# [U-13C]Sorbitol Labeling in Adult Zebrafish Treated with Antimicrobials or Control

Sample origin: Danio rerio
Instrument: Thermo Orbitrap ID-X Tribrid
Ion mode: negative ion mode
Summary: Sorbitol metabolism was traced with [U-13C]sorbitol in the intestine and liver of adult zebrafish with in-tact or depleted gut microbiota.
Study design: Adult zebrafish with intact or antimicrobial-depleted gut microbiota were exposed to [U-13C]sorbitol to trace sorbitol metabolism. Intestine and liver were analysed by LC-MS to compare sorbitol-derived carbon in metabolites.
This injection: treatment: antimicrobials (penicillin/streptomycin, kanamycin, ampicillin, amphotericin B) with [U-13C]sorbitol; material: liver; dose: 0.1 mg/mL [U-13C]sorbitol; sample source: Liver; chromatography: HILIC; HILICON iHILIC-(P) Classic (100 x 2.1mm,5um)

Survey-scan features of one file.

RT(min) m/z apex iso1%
11.13 174.947 1.0e4 -
11.13 140.919 4.1e3 -
11.13 173.424 3.0e3 -
11.14 99.008 2.5e3 -
11.15 292.924 3.1e4 -
11.15 445.017 1.8e4 10
11.15 314.906 6.7e3 -
11.15 390.901 5.1e3 -
11.15 198.918 3.5e3 -
11.15 434.865 2.8e3 -
11.15 75.009 2.7e3 -
11.16 216.928 1.1e4 -
11.16 369.022 5.1e3 -
11.17 466.999 2.7e3 -
11.18 80.963 2.5e3 -
11.19 270.104 2.7e3 -
11.20 132.869 2.5e3 -
11.21 87.003 3.4e3 -
11.21 88.041 3.0e3 -
11.23 141.014 9.4e3 -
11.23 159.965 6.2e3 -
11.24 356.104 3.7e3 16
11.25 125.900 3.2e4 -
11.25 156.991 2.8e4 2
11.25 116.935 4.4e3 -
11.25 248.975 3.7e3 -
11.25 260.978 2.9e3 -
11.26 101.025 6.0e3 -
11.26 298.931 3.8e3 -
11.26 101.061 2.9e3 -
11.26 201.027 2.7e3 -
11.27 336.888 4.5e3 -
11.27 243.012 3.2e3 -
11.27 92.026 2.3e3 -
11.29 125.900 3.9e4 -
11.29 134.047 5.0e3 -
11.30 260.975 5.6e3 -
11.34 110.025 2.6e3 -
11.35 111.020 3.3e3 -
11.35 99.020 3.0e3 -
11.36 82.041 3.8e3 -
11.37 156.998 2.4e3 -
11.38 298.933 2.8e3 -
11.38 161.046 2.6e3 -
11.40 121.031 4.6e3 -
11.40 181.947 3.7e3 -
11.40 196.940 2.4e3 -
11.41 229.011 8.2e3 -
11.41 282.957 4.4e3 -
11.42 173.423 3.0e3 -
11.43 116.929 3.1e3 -
11.44 88.041 3.5e3 -
11.44 88.004 2.7e3 -
11.45 201.027 4.4e3 -
11.46 116.035 3.2e3 -
11.46 124.041 2.6e3 -
11.47 141.012 2.7e3 -
11.48 73.030 3.1e4 -
11.49 175.024 3.3e3 -
11.51 87.009 1.1e4 -
11.51 116.973 2.5e3 -
11.52 136.863 2.7e3 -
11.54 116.934 1.2e4 -
11.54 558.065 6.2e3 18
11.54 115.041 2.7e3 -
11.56 119.038 1.2e4 -
11.56 229.013 2.6e3 -
11.57 89.026 2.8e3 -
11.58 119.037 1.3e4 -
11.58 322.044 6.6e3 9
11.58 129.019 2.7e3 -
11.59 147.030 1.9e4 -
11.59 103.956 3.7e3 -
11.60 243.042 6.9e3 11
11.62 114.936 4.1e4 -
11.62 151.043 3.7e3 -
11.63 149.944 7.2e3 -
11.63 136.863 3.7e3 -
11.63 173.424 2.9e3 -
11.64 132.868 1.1e4 -
11.64 232.010 4.4e3 -
11.65 119.032 4.4e3 -
11.65 120.039 3.9e3 -
11.65 112.983 3.2e3 -
11.65 192.018 3.2e3 -
11.67 248.975 4.4e3 -
11.67 134.865 4.1e3 -
11.67 116.929 2.6e3 -
11.68 106.041 2.7e3 -
11.68 127.001 2.6e3 -
11.69 183.992 2.4e3 -
11.70 147.946 1.7e4 -
11.71 606.075 7.7e3 23
11.71 134.866 6.2e3 -
11.71 445.054 4.6e3 -
11.71 302.534 2.5e3 26
11.72 103.957 2.8e3 -
11.72 146.025 2.6e3 -
11.74 94.981 5.0e4 -
11.74 103.040 2.9e4 -
11.74 156.946 1.3e4 -
11.75 302.535 2.6e3 -
11.76 85.029 3.2e3 -
11.77 116.928 4.7e3 -
11.77 136.863 2.4e3 -
11.77 174.993 2.4e3 -
11.79 106.041 3.1e3 -
11.79 102.056 2.3e3 -
11.81 88.041 3.2e3 -
11.82 78.959 5.0e4 -
11.82 68.996 4.9e4 -
11.82 241.217 2.3e3 -
11.83 101.024 2.3e4 -
11.84 156.946 1.3e4 -
11.84 156.998 3.1e3 -
11.84 180.031 2.9e3 -
11.86 106.041 4.0e3 -
11.87 259.022 2.5e4 8
11.87 92.025 3.1e3 -
11.87 88.041 2.6e3 -
11.89 427.026 1.0e4 21
11.90 114.936 2.2e4 -
11.90 112.999 9.4e3 -
11.90 173.424 3.0e3 -
11.92 448.004 6.6e3 17
11.92 128.010 2.6e3 -
11.92 177.040 2.5e3 -
11.93 116.929 2.5e3 -
11.94 246.983 2.8e3 -
11.95 68.996 4.8e4 -
11.95 82.041 4.2e3 -
11.95 174.986 3.0e3 -
11.96 73.030 3.3e4 3
11.97 127.001 3.8e3 -
11.98 75.009 1.1e4 -
11.99 134.894 4.3e3 -
11.99 328.984 2.8e3 -
12.00 180.031 2.9e3 -
12.00 101.061 2.7e3 -
12.01 163.025 2.2e4 -
12.01 112.052 1.3e4 -
12.01 141.012 3.3e3 -
12.01 131.036 2.7e3 -
12.05 114.936 2.5e4 -
12.05 156.946 1.3e4 -
12.05 181.010 3.5e3 12
12.05 151.043 3.4e3 -
12.06 78.959 3.4e4 -
12.06 121.031 4.8e3 12
12.06 135.045 3.0e3 -
12.06 119.032 2.9e3 -
12.07 156.998 2.4e3 -
12.08 119.037 9.9e3 -
12.09 223.021 4.4e3 -
12.09 248.975 3.7e3 -
12.09 165.020 3.2e3 -
12.10 133.011 1.3e4 -
12.10 141.014 9.5e3 -
12.12 99.007 8.3e3 -
12.12 71.014 7.4e3 -
12.12 156.947 2.6e3 -
12.13 133.020 5.2e3 -
12.14 173.424 3.0e3 -
12.15 113.000 2.8e3 -
12.15 174.959 2.4e3 -
12.16 289.033 2.6e4 5
12.16 75.009 4.8e3 -
12.18 141.012 5.4e3 -
12.18 217.992 3.0e3 -
12.18 236.999 2.4e3 -
12.19 71.014 9.4e3 -
12.20 125.900 2.8e4 -
12.21 101.025 4.7e3 -
12.21 72.993 2.5e3 -
12.22 116.935 4.7e3 -
12.23 174.961 2.6e3 -
12.23 141.024 2.3e3 -
12.24 127.016 3.5e3 -
12.24 131.036 2.5e3 -
12.24 174.959 2.4e3 -
12.25 125.900 3.1e4 -
12.25 196.940 3.2e3 -
12.25 113.000 2.6e3 -
12.26 88.041 3.0e3 -
12.28 362.051 2.3e4 12
12.28 223.021 4.2e3 -
12.28 246.983 2.7e3 -
12.32 115.041 3.9e3 -
12.33 119.032 2.7e3 -
12.34 141.013 6.5e3 -
12.35 125.900 4.2e4 1
12.35 130.060 2.9e3 -
12.37 165.019 8.6e3 -
12.37 121.029 6.8e3 -
12.37 100.004 2.9e3 -
12.38 110.025 3.4e3 -
12.38 122.025 3.0e3 -
12.39 156.946 1.5e4 -
12.39 111.020 3.9e3 -
12.40 114.936 2.7e4 3
